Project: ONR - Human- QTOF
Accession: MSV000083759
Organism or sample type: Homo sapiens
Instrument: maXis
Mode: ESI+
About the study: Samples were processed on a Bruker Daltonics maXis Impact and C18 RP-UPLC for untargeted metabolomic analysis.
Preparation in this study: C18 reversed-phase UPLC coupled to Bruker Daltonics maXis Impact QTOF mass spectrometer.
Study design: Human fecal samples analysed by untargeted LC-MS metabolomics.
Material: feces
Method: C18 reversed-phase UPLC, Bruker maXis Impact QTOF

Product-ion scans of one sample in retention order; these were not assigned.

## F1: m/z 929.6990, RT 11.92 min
m/z	Height
893.615	1
894.120	1
894.639	1
925.630	1
929.697	100

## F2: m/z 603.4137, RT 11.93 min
m/z	Height
287.199	3
325.216	11
327.229	11
479.329	3
600.535	2
601.417	4
601.466	3
603.414	100

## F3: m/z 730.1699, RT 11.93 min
m/z	Height
685.440	68
686.445	100
687.446	29
688.463	4
726.498	5
726.551	5
726.824	3
727.553	7
728.014	3
728.542	3
730.169	60

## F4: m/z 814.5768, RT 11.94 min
m/z	Height
173.155	1
810.658	2
811.662	1
812.661	1
814.577	100

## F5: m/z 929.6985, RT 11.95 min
m/z	Height
893.619	2
894.125	2
925.604	1
927.648	1
929.697	100

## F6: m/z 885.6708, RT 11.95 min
m/z	Height
99.082	1
157.124	2
215.164	1
814.582	1
815.082	1
844.099	1
882.604	1
882.665	1
885.672	100

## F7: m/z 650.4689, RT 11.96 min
m/z	Height
117.090	5
175.131	7
479.324	15
480.324	6
647.443	25
647.790	5
648.114	11
648.454	15
650.469	100

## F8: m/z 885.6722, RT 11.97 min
m/z	Height
157.123	1
885.672	100

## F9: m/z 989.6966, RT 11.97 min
m/z	Height
987.663	4
988.179	2
989.702	100

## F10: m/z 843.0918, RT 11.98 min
m/z	Height
115.112	5
680.548	2
814.580	13
815.077	8
815.578	3
839.543	3
839.610	2
840.636	4
843.093	100

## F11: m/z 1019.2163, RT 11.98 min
m/z	Height
989.705	4
990.737	3
1016.730	3
1017.208	4
1017.711	11
1019.217	100

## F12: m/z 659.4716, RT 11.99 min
m/z	Height
383.145	4
439.208	34
440.213	4
495.270	100
496.276	18
551.333	70
552.338	14
607.395	35
608.400	11
659.475	8

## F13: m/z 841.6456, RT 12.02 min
m/z	Height
814.587	1
841.645	100

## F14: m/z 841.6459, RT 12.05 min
m/z	Height
841.646	100

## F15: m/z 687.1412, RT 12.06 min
m/z	Height
109.103	1
120.967	2
164.009	2
283.269	1
523.478	3
545.460	2
547.475	1
667.143	1
682.620	1
683.547	2
683.916	1
685.303	1
685.443	30
685.534	2
687.142	100

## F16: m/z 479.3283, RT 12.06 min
m/z	Height
98.985	70
124.938	14
279.160	4
311.140	18
477.359	3
479.327	100

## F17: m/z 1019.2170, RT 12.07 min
m/z	Height
175.132	1
244.164	1
939.152	2
939.672	2
988.710	2
1016.724	2
1017.209	2
1017.704	8
1019.216	100

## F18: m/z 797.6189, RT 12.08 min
m/z	Height
794.540	1
797.619	100

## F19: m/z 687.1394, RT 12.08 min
m/z	Height
164.009	1
233.180	1
287.196	1
523.477	2
545.451	1
643.142	1
683.539	1
684.528	1
685.445	13
687.140	100

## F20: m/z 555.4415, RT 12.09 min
m/z	Height
124.087	6
280.303	4
284.296	7
287.199	100
288.202	14
289.206	4
298.314	7
313.214	9
536.545	12
537.546	7
552.640	10
555.439	16

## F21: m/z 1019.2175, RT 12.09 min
m/z	Height
117.092	2
938.653	2
1017.204	2
1017.712	7
1019.218	100

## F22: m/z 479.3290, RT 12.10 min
m/z	Height
98.985	56
116.998	4
124.938	22
311.138	18
312.142	5
477.429	4
479.329	100

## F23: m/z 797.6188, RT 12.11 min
m/z	Height
797.619	100

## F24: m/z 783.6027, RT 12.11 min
m/z	Height
779.527	1
779.862	4
780.201	2
780.539	6
780.603	3
781.030	4
781.533	3
781.582	3
781.851	1
782.038	3
783.604	100

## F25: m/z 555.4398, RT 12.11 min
m/z	Height
124.088	4
284.295	3
287.198	100
288.203	20
313.215	9
536.544	8
537.555	4
552.639	13
553.284	4
555.439	19

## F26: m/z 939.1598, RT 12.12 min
m/z	Height
936.605	1
936.914	1
937.438	1
937.646	4
939.160	100

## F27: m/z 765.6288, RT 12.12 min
m/z	Height
762.019	2
762.508	4
762.608	5
763.024	3
763.544	20
763.849	3
764.040	12
765.630	100

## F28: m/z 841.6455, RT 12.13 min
m/z	Height
841.645	100

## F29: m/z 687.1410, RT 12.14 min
m/z	Height
117.092	1
685.454	2
687.141	100

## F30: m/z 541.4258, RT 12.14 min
m/z	Height
282.281	13
283.286	18
287.199	100
288.202	13
299.198	12
299.305	4
541.426	75

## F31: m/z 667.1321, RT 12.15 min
m/z	Height
117.092	2
145.088	2
173.155	2
283.263	1
287.200	1
311.296	1
439.209	1
523.477	4
524.479	1
661.948	1
663.491	2
664.443	2
664.518	1
665.458	2
665.540	14
667.135	100

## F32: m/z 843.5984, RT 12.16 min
m/z	Height
841.645	52
843.598	100

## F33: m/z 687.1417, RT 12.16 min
m/z	Height
186.125	1
685.448	3
687.140	100

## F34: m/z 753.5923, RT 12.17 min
m/z	Height
749.856	1
750.184	1
750.517	1
750.851	1
753.592	100

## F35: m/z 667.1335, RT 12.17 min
m/z	Height
109.101	1
115.077	1
145.086	3
174.157	1
227.199	1
283.265	2
341.175	1
523.479	5
524.489	3
663.435	1
663.691	1
663.942	1
664.443	3
664.529	3
665.403	1
665.458	3
665.538	6
667.132	100

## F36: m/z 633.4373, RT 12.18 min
m/z	Height
335.178	1
443.304	1
573.491	3
574.494	1
612.403	1
630.447	1
630.964	1
631.449	6
633.436	100

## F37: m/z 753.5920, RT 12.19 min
m/z	Height
749.854	1
750.187	1
750.519	1
753.592	100

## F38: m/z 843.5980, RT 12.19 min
m/z	Height
115.113	1
173.154	1
841.646	7
843.598	100

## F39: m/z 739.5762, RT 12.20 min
m/z	Height
117.054	1
371.227	1
686.473	1
686.805	2
687.149	1
687.473	1
704.532	1
720.494	1
720.835	1
735.352	1
735.515	2
735.574	1
735.838	4
736.000	1
736.172	4
736.506	6
737.007	6
737.509	6
737.575	2
737.758	1
737.818	2
738.007	2
739.576	100

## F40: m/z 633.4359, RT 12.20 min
m/z	Height
131.105	1
181.085	1
479.327	1
571.539	1
573.480	2
631.444	6
631.532	2
633.435	100

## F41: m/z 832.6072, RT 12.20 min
m/z	Height
81.034	11
115.114	52
117.094	10
173.155	100
174.158	11
185.135	31
214.156	7
231.196	28
255.163	6
289.247	6
311.221	10
369.263	8
371.243	7
429.287	15
485.349	6
487.326	13
488.330	6
504.361	5
561.400	6
601.434	6
659.467	6
791.565	5
828.570	11
828.897	13
829.241	7
829.627	10
830.063	5
830.565	9

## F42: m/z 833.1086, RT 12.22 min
m/z	Height
81.032	24
115.112	58
117.091	23
173.154	100
174.159	15
185.135	24
214.157	7
231.197	23
233.176	14
243.176	6
255.158	18
289.237	6
311.227	7
369.265	11
371.244	11
427.305	8
429.289	10
445.316	7
487.325	11
543.393	9
545.368	8
659.473	6
687.137	8
829.573	11
829.608	12
830.618	13
831.248	10
831.574	18

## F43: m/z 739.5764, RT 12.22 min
m/z	Height
117.069	1
131.109	1
197.114	1
479.322	1
541.420	1
686.806	2
687.144	2
687.474	1
687.809	1
690.513	1
706.487	1
720.824	1
727.482	1
735.841	6
736.173	3
736.507	8
736.578	1
736.844	1
737.009	6
737.505	7
737.577	2
737.818	3
738.013	2
739.576	100

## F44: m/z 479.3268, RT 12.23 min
m/z	Height
98.985	7
124.939	13
142.945	2
311.138	19
312.141	2
390.231	2
409.230	1
477.221	1
477.278	3
479.327	100

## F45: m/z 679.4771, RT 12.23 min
m/z	Height
115.076	10
117.092	17
175.134	19
186.127	9
233.180	10
287.200	10
309.281	8
409.265	11
409.776	10
438.290	10
447.308	9
541.419	11
545.362	9
644.956	11
676.474	29
676.787	52
677.128	92
677.458	70
677.542	65
677.797	20
679.470	100

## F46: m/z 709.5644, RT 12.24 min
m/z	Height
686.806	2
687.138	3
687.476	3
705.815	3
706.151	29
706.487	40
706.823	25
707.156	12
707.485	5
707.823	2
709.564	100

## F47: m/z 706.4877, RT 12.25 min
m/z	Height
117.089	1
227.202	2
233.175	1
255.233	2
283.264	1
311.297	1
641.521	2
682.120	1
686.131	1
686.483	2
686.802	9
687.142	5
687.472	4
687.810	2
688.148	1
688.483	1
703.518	8
703.905	1
704.514	5
704.806	3
706.487	100

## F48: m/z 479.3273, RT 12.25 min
m/z	Height
98.985	2
124.937	19
142.950	3
250.112	1
311.137	16
312.146	2
351.183	1
477.254	1
479.326	100

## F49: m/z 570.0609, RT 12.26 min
m/z	Height
205.090	2
253.271	3
264.272	13
265.276	4
280.302	2
292.303	4
293.300	4
549.544	2
550.558	2
567.308	3
567.442	3
568.394	2
568.469	2
570.059	100

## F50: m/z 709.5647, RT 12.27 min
m/z	Height
705.817	1
706.151	7
706.487	11
706.821	7
707.156	4
707.486	1
707.825	1
709.564	100

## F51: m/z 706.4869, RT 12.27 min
m/z	Height
227.201	2
255.237	2
283.267	4
284.267	1
311.297	4
312.300	1
419.254	1
641.513	1
686.802	4
687.134	3
687.466	1
687.796	1
703.506	7
703.714	1
704.513	3
704.808	2
706.487	100
